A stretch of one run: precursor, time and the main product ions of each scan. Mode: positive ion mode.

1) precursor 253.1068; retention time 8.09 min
# Ion m/z	height
105.0699	260
119.0855	229
123.0806	197
133.0648	136
135.0804	186
147.0803	288
149.0963	249
151.0753	453
161.0958	140
165.0910	225
175.0753	120
175.1123	125
179.0704	1000
179.1059	183
193.0859	551
193.1224	119
207.1018	127
221.0810	220
221.1166	132
225.1121	884
235.1313	122
253.1087	109

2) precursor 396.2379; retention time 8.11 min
# Ion m/z	height
83.0493	1000
93.0698	97
95.0492	202
95.0856	212
107.0856	176
115.0754	114
121.1013	142
123.0805	194
133.1012	71
137.0961	70
139.1117	181
140.1068	102
143.0703	131
161.0961	69
163.1119	141
165.0911	428
179.1431	365
285.1833	66
347.1480	69
360.2168	115
378.2303	118
396.2370	138

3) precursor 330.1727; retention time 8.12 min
# Ion m/z	height
79.0544	187
81.0700	170
91.0542	78
93.0699	217
95.0855	207
105.0699	84
107.0855	295
109.1012	137
119.0857	77
121.1011	583
126.0219	1000
131.0855	157
133.1011	92
135.1168	102
145.1012	203
149.0961	89
161.1329	70
163.1482	262
177.1639	186
187.1482	528
205.1587	678
330.1720	199

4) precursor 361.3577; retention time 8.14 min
# Ion m/z	height
81.0700	207
84.0808	36
93.0698	61
95.0856	153
105.0697	31
107.0854	84
109.1013	124
121.1011	77
123.1169	71
135.1167	103
137.1325	46
140.1434	162
149.1326	108
157.1701	127
255.1372	34
290.2838	65
301.1424	37
329.1387	36
343.1539	30
343.1905	40
344.3318	30
361.3579	1000

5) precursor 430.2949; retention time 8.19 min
# Ion m/z	height
79.0544	62
81.0336	103
81.0574	66
81.0701	85
91.0543	68
93.0699	152
94.0650	69
95.0492	158
95.0855	92
96.0808	865
105.0699	61
107.0856	108
109.0649	147
109.1014	73
112.0757	824
119.0856	106
121.0650	109
121.1012	89
124.0757	80
126.0911	66
133.1017	65
430.2953	1000

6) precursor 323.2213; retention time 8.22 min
# Ion m/z	height
79.0545	137
81.0337	180
81.0702	219
93.0698	258
95.0856	638
105.0700	194
107.0857	246
109.1011	163
119.0856	229
121.1013	238
123.0805	1000
133.1014	206
135.1168	144
145.1015	122
147.1173	178
157.1016	146
171.1172	138
175.1116	172
203.1797	130
249.1849	550
305.1743	125
323.2218	322

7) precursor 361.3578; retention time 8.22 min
# Ion m/z	height
79.0544	41
81.0700	638
84.0809	69
86.0965	47
89.1075	23
93.0699	41
95.0855	216
107.0856	39
109.1012	51
121.1012	73
123.1168	28
135.1168	28
137.1325	236
138.1278	43
140.1434	228
149.1326	51
157.1701	171
276.2688	21
290.2838	119
344.3314	51
361.3580	1000

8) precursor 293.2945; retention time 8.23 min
# Ion m/z	height
79.0545	46
81.0700	623
84.0810	89
86.0966	133
89.1073	49
95.0855	401
109.1013	51
121.1013	31
135.1170	32
137.1325	73
138.1273	36
140.1434	176
145.1009	32
149.1324	28
157.1698	74
159.1167	29
173.0962	43
222.2218	193
233.1167	42
275.1636	33
276.2682	114
293.2947	1000

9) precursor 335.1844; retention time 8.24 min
# Ion m/z	height
95.0855	44
107.0856	54
119.0854	62
145.1012	51
151.0753	44
157.1010	55
159.1167	43
171.1165	56
173.0962	45
177.0900	44
215.1069	49
229.1239	49
243.1373	43
271.1685	76
275.1272	50
275.1633	43
289.1424	52
289.1787	75
299.1635	52
303.1582	248
317.1744	83
335.1829	1000

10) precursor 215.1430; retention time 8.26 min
# Ion m/z	height
81.0701	39
95.0492	122
105.0700	54
107.0856	53
119.0856	120
131.0857	66
133.1013	46
143.0857	46
145.1012	205
155.0856	51
157.1014	103
159.0806	173
159.1166	47
169.1013	56
171.1166	40
172.1248	39
173.0964	91
173.1326	76
182.1091	126
187.1482	99
197.1326	255
215.1434	1000

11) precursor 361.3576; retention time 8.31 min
# Ion m/z	height
79.0544	40
81.0700	804
84.0809	77
86.0965	50
89.1073	24
93.0699	33
95.0855	199
107.0855	32
109.1012	38
121.1012	74
123.1168	23
135.1169	17
137.1325	122
138.1277	44
140.1434	259
149.1325	38
157.1700	171
276.2683	23
290.2837	136
344.3315	59
361.3579	1000

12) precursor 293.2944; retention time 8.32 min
# Ion m/z	height
79.0544	45
81.0700	610
84.0808	78
86.0965	59
89.1073	49
93.0700	21
95.0855	399
107.0854	24
109.1013	54
121.1013	24
135.1168	35
137.1325	62
138.1277	45
140.1434	179
149.0963	33
149.1326	30
157.1701	84
208.2059	26
222.2218	211
225.2322	19
276.2680	102
293.2946	1000

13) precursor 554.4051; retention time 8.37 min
# Ion m/z	height
95.0855	59
102.0550	24
110.0964	30
119.0856	21
133.1013	19
138.0913	30
147.1169	21
156.1021	111
220.1698	19
238.1802	92
266.2114	22
284.2218	24
294.2058	49
312.2163	125
426.3365	20
444.3475	77
462.3581	80
480.3686	56
500.3734	64
518.3842	173
536.3948	214
554.4056	1000

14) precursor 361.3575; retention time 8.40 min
# Ion m/z	height
79.0544	46
81.0700	814
84.0809	81
86.0965	49
89.1073	23
93.0699	34
95.0855	204
107.0855	39
109.1012	40
121.1012	77
123.1168	27
135.1169	25
137.1325	120
138.1277	56
140.1434	260
149.1325	36
157.1701	177
276.2683	23
290.2837	130
344.3316	57
361.3580	1000

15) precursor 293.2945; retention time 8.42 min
# Ion m/z	height
79.0545	50
81.0700	627
84.0809	89
86.0965	72
89.1075	47
93.0698	35
95.0856	406
107.0854	31
109.1012	57
121.1013	28
135.1166	39
137.1325	53
138.1278	39
140.1434	183
149.1321	37
157.1701	83
222.2219	188
233.1160	41
257.0921	46
258.1000	105
276.2681	108
293.2947	1000

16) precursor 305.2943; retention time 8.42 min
# Ion m/z	height
79.0545	70
81.0701	306
84.0809	59
86.0964	53
93.0700	243
95.0855	35
107.0856	228
109.0649	34
121.1012	77
138.1279	37
140.1434	176
149.1326	256
151.0754	28
157.1700	107
187.1116	29
234.2218	175
245.1179	31
245.1546	35
259.1695	42
287.1640	79
288.2687	62
305.2946	1000

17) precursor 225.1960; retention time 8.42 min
# Ion m/z	height
83.0856	50
100.1121	389
143.1180	77
225.1962	1000

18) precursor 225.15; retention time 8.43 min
# Ion m/z	height
83.0856	123
100.1121	961
143.1179	181
165.0911	26
225.1490	1000

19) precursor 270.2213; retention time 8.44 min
# Ion m/z	height
79.0543	39
81.0699	43
84.0809	63
91.0543	66
93.0699	120
95.0729	66
95.0856	34
105.0699	92
108.0806	39
110.0964	51
117.0701	28
119.0856	67
123.1043	179
124.1122	115
131.0858	67
134.0966	52
135.1167	37
136.1122	981
145.1012	61
148.1120	35
159.1169	32
270.2214	1000

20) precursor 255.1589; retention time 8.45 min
# Ion m/z	height
83.0857	22
95.0855	49
107.0856	34
109.1012	172
111.0805	30
123.1167	25
125.0961	45
135.0804	61
135.1166	26
137.0962	67
139.0755	110
149.1326	110
151.1121	23
151.1482	118
153.0910	35
163.0747	24
167.1432	75
175.1482	24
191.1433	41
193.1589	32
195.1380	1000
255.1588	88

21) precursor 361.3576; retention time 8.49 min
# Ion m/z	height
79.0545	39
81.0700	675
84.0808	67
86.0965	49
89.1074	17
93.0699	46
95.0855	202
107.0856	36
109.1012	55
121.1012	74
123.1169	30
127.0387	21
135.1168	31
137.1325	108
138.1280	45
140.1434	245
149.1326	44
157.1701	156
276.2676	18
290.2838	131
344.3316	60
361.3580	1000

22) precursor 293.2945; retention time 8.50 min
# Ion m/z	height
79.0544	45
81.0701	621
84.0809	91
86.0966	73
89.1075	44
93.0699	42
95.0856	375
107.0856	34
109.1012	65
121.1011	33
123.1168	31
135.1169	52
137.1325	63
138.1278	37
140.1434	168
149.1325	41
157.1703	81
159.1166	29
222.2219	172
233.1158	31
276.2682	108
293.2947	1000

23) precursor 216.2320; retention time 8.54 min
# Ion m/z	height
83.0856	152
97.1012	112
111.1168	31
198.2216	1000
216.2323	84

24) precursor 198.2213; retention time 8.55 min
# Ion m/z	height
83.0857	176
85.1013	10
97.1012	111
111.1169	23
198.2217	1000

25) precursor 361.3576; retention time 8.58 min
# Ion m/z	height
79.0543	50
81.0700	666
84.0809	75
86.0966	49
93.0701	46
95.0856	198
107.0856	45
109.1012	48
121.1012	75
123.1168	29
135.1168	24
137.1325	92
138.1280	36
140.1434	248
149.1325	31
157.1701	162
276.2691	22
290.2835	111
329.1740	21
343.1914	26
344.3308	54
361.3580	1000

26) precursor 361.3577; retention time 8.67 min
# Ion m/z	height
79.0545	40
81.0701	652
84.0809	69
86.0965	38
93.0700	50
95.0856	176
107.0855	65
109.1013	53
121.1011	97
123.1168	36
135.1170	39
137.1326	95
138.1277	41
140.1434	265
149.1325	42
157.1700	147
220.2061	37
290.2840	123
315.1586	29
343.1906	51
344.3316	67
361.3581	1000

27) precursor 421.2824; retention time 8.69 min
# Ion m/z	height
79.0544	31
80.0496	75
81.0700	36
82.0652	32
91.0542	50
93.0699	46
94.0651	348
95.0855	34
96.0807	41
105.0699	40
119.0855	63
121.1012	24
122.0964	22
133.1012	44
142.0264	93
245.2263	61
260.2368	23
262.2527	1000
280.2629	105
360.2299	39
378.2401	22
386.2454	30

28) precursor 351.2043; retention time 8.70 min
# Ion m/z	height
81.0700	34
82.0653	58
91.0544	29
93.0699	40
95.0854	30
105.0698	37
107.0854	29
119.0854	34
133.1008	35
142.0263	34
155.1071	32
175.1120	56
179.0705	40
189.1275	43
192.1748	393
207.1379	59
210.1857	30
217.1224	44
235.1329	1000
319.1526	30
332.7368	32
333.2376	34

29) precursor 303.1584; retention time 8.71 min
# Ion m/z	height
83.0857	63
107.0854	76
119.0856	56
151.0753	61
157.1016	57
161.0603	63
161.0959	90
175.1124	73
177.0544	68
187.0753	57
201.0913	160
202.0988	171
203.1069	284
225.1276	60
227.1064	150
243.1380	161
245.1172	633
257.1550	61
261.1486	163
285.1483	86
285.1848	58
303.1584	1000

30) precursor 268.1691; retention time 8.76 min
# Ion m/z	height
145.0887	77
146.0966	35
158.0965	119
159.1043	167
160.1124	34
172.1125	20
174.1278	803
219.1375	48
268.1694	1000

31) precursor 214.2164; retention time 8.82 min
# Ion m/z	height
79.0544	7
81.0700	157
83.0856	86
84.0809	5
85.0649	7
85.1012	5
95.0855	208
97.1012	65
109.1012	99
111.1168	6
123.1167	37
137.1324	9
179.1794	5
184.2059	6
196.2059	51
197.1898	8
214.2165	1000

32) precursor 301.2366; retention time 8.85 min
# Ion m/z	height
81.0701	20
93.0700	22
95.0856	36
105.0698	22
117.0547	1000
119.0857	34
121.1014	44
131.0856	33
145.1013	36
149.0957	32
157.1011	21
171.1171	46
177.0916	51
195.1177	22
209.1169	34
213.1277	43
240.2322	358
241.1221	22
283.1311	21
283.1697	45

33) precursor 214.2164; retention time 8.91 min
# Ion m/z	height
79.0543	8
81.0700	135
83.0857	76
85.1013	7
95.0491	20
95.0856	190
97.1012	66
109.1012	82
123.1167	31
131.9298	9
137.1326	8
140.1433	8
141.0004	46
149.9410	17
158.0272	26
179.1789	6
196.2060	50
197.1899	10
214.2166	1000

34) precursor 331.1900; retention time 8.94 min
# Ion m/z	height
81.0701	180
93.0700	142
107.0854	203
109.1013	308
111.1169	290
143.0859	167
145.1013	214
157.1015	152
159.0807	353
169.1008	212
171.1169	159
173.0963	147
183.1163	178
185.0962	215
203.0702	137
211.1122	203
225.1631	146
229.1221	208
269.1899	204
285.1842	151
313.1793	355
331.1899	1000

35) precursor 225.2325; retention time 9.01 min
# Ion m/z	height
84.0809	135
86.0965	98
138.1278	134
140.1434	266
154.1591	735
155.1542	16
157.1701	86
208.2061	148
225.2328	1000

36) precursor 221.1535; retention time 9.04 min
# Ion m/z	height
79.0544	91
81.0701	60
85.0285	106
91.0542	145
93.0699	138
95.0855	39
105.0700	284
107.0855	129
117.0699	48
119.0856	272
129.0698	69
131.0856	45
133.1011	160
143.0857	84
145.1012	243
147.0807	74
147.1169	1000
161.0963	133
161.1326	364
171.1169	259
189.1275	486
221.1536	220

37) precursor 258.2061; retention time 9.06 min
# Ion m/z	height
81.0701	79
83.0857	62
93.0701	33
95.0855	72
97.1013	65
107.0856	88
111.0806	35
121.1012	67
131.0853	30
135.1170	24
138.1277	26
163.1484	203
173.1321	54
180.1747	200
181.1588	85
191.1436	28
198.1852	33
208.1698	37
223.1695	36
226.1804	1000

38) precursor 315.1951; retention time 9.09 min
# Ion m/z	height
81.0701	63
91.0543	65
107.0857	73
119.0855	125
131.0856	72
133.1013	84
145.1010	66
157.1015	81
159.1172	149
169.1008	67
171.1166	80
173.1326	57
195.1170	63
209.1327	89
237.1640	58
241.0977	276
251.1793	215
269.1901	88
279.1750	83
283.1080	76
297.1844	1000
315.1951	543

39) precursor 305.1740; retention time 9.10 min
# Ion m/z	height
79.0544	771
93.0699	345
99.0441	1000
105.0700	203
107.0855	271
109.0651	184
111.0441	487
117.0698	300
119.0856	263
121.0649	255
131.0856	297
133.0647	277
135.0804	206
147.0804	721
165.0912	733
177.0913	354
193.0859	221
245.1536	276
259.1686	205
269.1537	439
287.1641	496
305.1737	499

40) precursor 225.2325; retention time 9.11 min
# Ion m/z	height
84.0809	131
86.0965	103
138.1278	131
140.1434	265
154.1591	742
155.1544	21
157.1701	78
208.2061	137
225.2328	1000

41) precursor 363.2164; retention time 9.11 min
# Ion m/z	height
81.0701	28
101.0598	118
109.0651	34
125.0598	35
129.0546	583
159.1168	95
171.1172	31
187.1119	60
201.1278	39
215.1068	109
229.1220	32
247.1321	33
257.1169	37
271.1686	85
275.1275	112
289.1431	58
307.1539	28
313.1785	50
327.1960	27
331.1898	212
345.2066	73
363.2171	1000

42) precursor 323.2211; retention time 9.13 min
# Ion m/z	height
79.0544	283
81.0700	326
91.0542	442
93.0699	415
95.0855	231
105.0699	418
107.0855	296
119.0856	433
121.1012	635
131.0856	367
133.1012	1000
135.1168	499
145.1012	359
147.1168	762
149.0963	135
157.1013	202
171.1168	353
189.1637	159
203.1795	219
213.1638	884
231.1744	816
323.2215	477

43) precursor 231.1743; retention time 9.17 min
# Ion m/z	height
81.0701	44
91.0542	113
93.0700	40
95.0856	41
105.0700	224
117.0697	55
119.0856	98
121.1012	66
129.0699	42
131.0856	151
133.1012	249
135.1167	39
143.0856	39
145.1013	135
147.1169	299
157.1014	79
171.1169	153
185.1324	55
187.1484	59
213.1639	499
213.2408	134
231.1745	1000

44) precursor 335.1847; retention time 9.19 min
# Ion m/z	height
81.0700	109
85.0649	161
93.0701	215
95.0493	156
95.0855	162
97.0648	125
111.0806	406
139.0755	802
149.0965	166
171.1019	208
187.1120	117
201.1281	136
213.1276	407
233.1541	130
245.1538	1000
257.1538	110
271.1689	106
275.1270	103
303.1589	111
303.1950	538
317.1748	155
335.1839	192

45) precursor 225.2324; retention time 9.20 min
# Ion m/z	height
84.0809	119
86.0965	100
138.1278	140
140.1435	253
147.1170	28
154.1592	732
155.1544	18
157.1702	75
208.2062	151
225.2328	1000

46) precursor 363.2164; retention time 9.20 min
# Ion m/z	height
81.0701	31
101.0598	130
119.0858	30
123.0807	30
125.0599	30
129.0547	562
157.1011	28
159.1170	99
187.1118	63
201.1273	43
215.1070	88
229.1232	33
247.1333	42
257.1166	38
271.1691	89
275.1279	107
289.1431	67
307.1523	30
313.1787	62
331.1903	226
345.2068	91
363.2173	1000

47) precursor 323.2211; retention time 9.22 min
# Ion m/z	height
79.0544	203
81.0701	313
91.0542	405
93.0699	363
95.0857	420
105.0699	376
107.0856	336
119.0854	462
121.1012	637
126.0221	225
131.0856	350
133.1013	1000
135.1169	394
145.1013	358
147.1169	750
157.1013	221
171.1171	422
189.1640	220
203.1789	197
213.1640	901
231.1745	881
323.2188	484

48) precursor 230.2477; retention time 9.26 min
# Ion m/z	height
83.0857	112
97.1013	88
111.1169	25
212.2374	1000
230.2479	111

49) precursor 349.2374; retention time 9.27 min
# Ion m/z	height
81.0700	330
91.0543	291
93.0700	363
95.0857	311
105.0699	343
117.0698	310
119.0856	381
121.1012	304
131.0857	405
133.1011	456
145.1012	461
159.1169	436
169.1013	278
173.1326	486
175.1478	303
183.1169	331
213.1638	289
215.1797	1000
229.1952	503
239.1795	688
257.1898	890
349.2371	329

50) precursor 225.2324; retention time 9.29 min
# Ion m/z	height
84.0809	137
86.0965	110
138.1278	146
140.1434	277
154.1591	758
155.1541	22
157.1701	86
208.2060	139
225.2327	1000

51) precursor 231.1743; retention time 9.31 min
# Ion m/z	height
79.0545	34
81.0700	44
91.0542	110
93.0700	39
95.0856	34
105.0699	187
117.0699	54
119.0856	102
121.1012	69
129.0699	33
131.0856	161
133.1012	251
135.1169	43
143.0856	43
145.1012	121
147.1169	316
157.1013	72
171.1169	140
185.1326	55
187.1483	44
213.1639	542
231.1745	1000

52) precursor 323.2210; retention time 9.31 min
# Ion m/z	height
79.0544	148
81.0700	208
91.0542	353
93.0699	237
95.0855	160
99.0804	113
105.0699	311
107.0855	188
119.0855	357
121.1012	467
131.0856	324
133.1012	1000
135.1168	321
145.1012	270
147.1168	705
157.1013	183
171.1168	305
189.1637	122
203.1795	234
213.1638	935
231.1744	944
323.2215	514

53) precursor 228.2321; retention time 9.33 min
# Ion m/z	height
79.0544	5
81.0700	122
83.0856	57
85.0649	6
85.1012	6
95.0855	148
97.1012	60
109.1012	68
111.1168	19
123.1167	25
137.1324	13
163.9402	7
175.1479	6
210.2216	44
211.2059	6
228.2323	1000

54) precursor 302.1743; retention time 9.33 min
# Ion m/z	height
79.0544	71
91.0542	54
93.0699	126
95.0492	51
104.0496	54
105.0699	52
106.0651	1000
107.0855	67
121.1012	97
130.0652	127
131.0856	138
134.0600	54
135.0677	52
149.0962	137
156.0808	97
170.0964	54
173.0962	61
182.0965	110
200.1067	51
266.1539	58
284.1642	304
302.1747	238

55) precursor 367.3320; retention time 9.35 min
# Ion m/z	height
81.0700	14
83.0856	13
93.0699	17
107.0855	15
121.1011	13
149.1326	25
166.1592	53
183.1857	566
184.1696	37
349.3217	445
367.3322	1000

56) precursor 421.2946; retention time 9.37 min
# Ion m/z	height
79.0545	152
81.0701	272
91.0543	164
93.0699	263
95.0493	194
95.0856	414
105.0700	319
107.0855	365
109.1013	271
119.0856	579
121.1014	175
123.1168	168
133.1013	447
135.1169	209
149.1326	293
163.1480	182
165.0914	278
175.1483	1000
193.1588	752
197.1044	134
224.1072	208
296.2943	135

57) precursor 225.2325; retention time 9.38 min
# Ion m/z	height
84.0809	112
86.0965	100
123.1169	15
138.1278	128
140.1434	255
154.1591	730
155.1542	22
157.1702	89
208.2061	148
225.2327	1000

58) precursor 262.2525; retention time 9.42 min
# Ion m/z	height
79.0544	38
81.0700	132
83.0856	31
84.0808	35
91.0543	24
93.0699	132
95.0855	155
105.0699	128
107.0855	194
109.1012	61
119.0856	109
121.1012	127
123.1166	43
124.1122	101
133.1010	35
135.1169	66
138.1278	49
149.1325	71
163.1482	28
189.1645	26
245.2262	98
262.2527	1000

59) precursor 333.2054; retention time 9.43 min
# Ion m/z	height
93.0699	37
105.0699	61
107.0855	76
109.0648	124
119.0856	64
121.1012	101
125.0961	50
133.1012	44
135.0804	53
143.0856	38
145.1012	37
149.0962	1000
157.1013	81
171.1167	65
173.1325	48
189.1274	88
197.1324	105
211.1481	55
212.1560	45
213.1635	47
215.1432	71
255.1741	175

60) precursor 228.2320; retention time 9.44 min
# Ion m/z	height
81.0700	118
83.0857	58
85.1012	8
95.0856	161
97.1012	52
109.1012	79
111.1170	15
123.1169	28
128.9510	7
137.1323	9
163.9406	20
163.9647	7
181.9507	11
210.2218	45
228.2324	1000

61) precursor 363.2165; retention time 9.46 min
# Ion m/z	height
81.0701	55
101.0598	98
129.0546	515
135.0803	55
159.1170	107
171.1174	73
187.1119	71
201.1273	56
215.1073	110
229.1229	58
243.1379	63
247.1327	56
271.1690	88
275.1267	96
285.1476	54
289.1431	88
303.1587	61
313.1792	64
331.1533	62
331.1903	190
345.2065	85
363.2168	1000

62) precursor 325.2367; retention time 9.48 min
# Ion m/z	height
79.0545	400
81.0701	752
91.0542	236
93.0700	558
95.0856	575
105.0698	167
107.0856	488
109.1013	575
119.0858	247
121.1013	702
123.1169	369
131.0856	303
133.1012	389
135.1169	822
145.1013	323
147.1171	266
149.1328	429
159.1172	414
173.1324	352
205.1951	217
215.1798	1000
233.1902	981

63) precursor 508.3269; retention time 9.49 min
# Ion m/z	height
86.0966	44
104.1071	1000
132.1021	228
178.1076	59
508.3274	745

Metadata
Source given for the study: environmental samples
Mass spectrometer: Q Exactive
Study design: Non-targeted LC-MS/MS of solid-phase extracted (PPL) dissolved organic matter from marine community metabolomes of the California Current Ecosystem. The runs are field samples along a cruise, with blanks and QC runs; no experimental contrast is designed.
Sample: extract: PPL solid-phase extraction, methanol elution; method: C18 reverse phase, positive ESI, Q Exactive; material: seawater dissolved organic matter; latitude and longitude as deposited: 34.85 N, 121.55 W
Project: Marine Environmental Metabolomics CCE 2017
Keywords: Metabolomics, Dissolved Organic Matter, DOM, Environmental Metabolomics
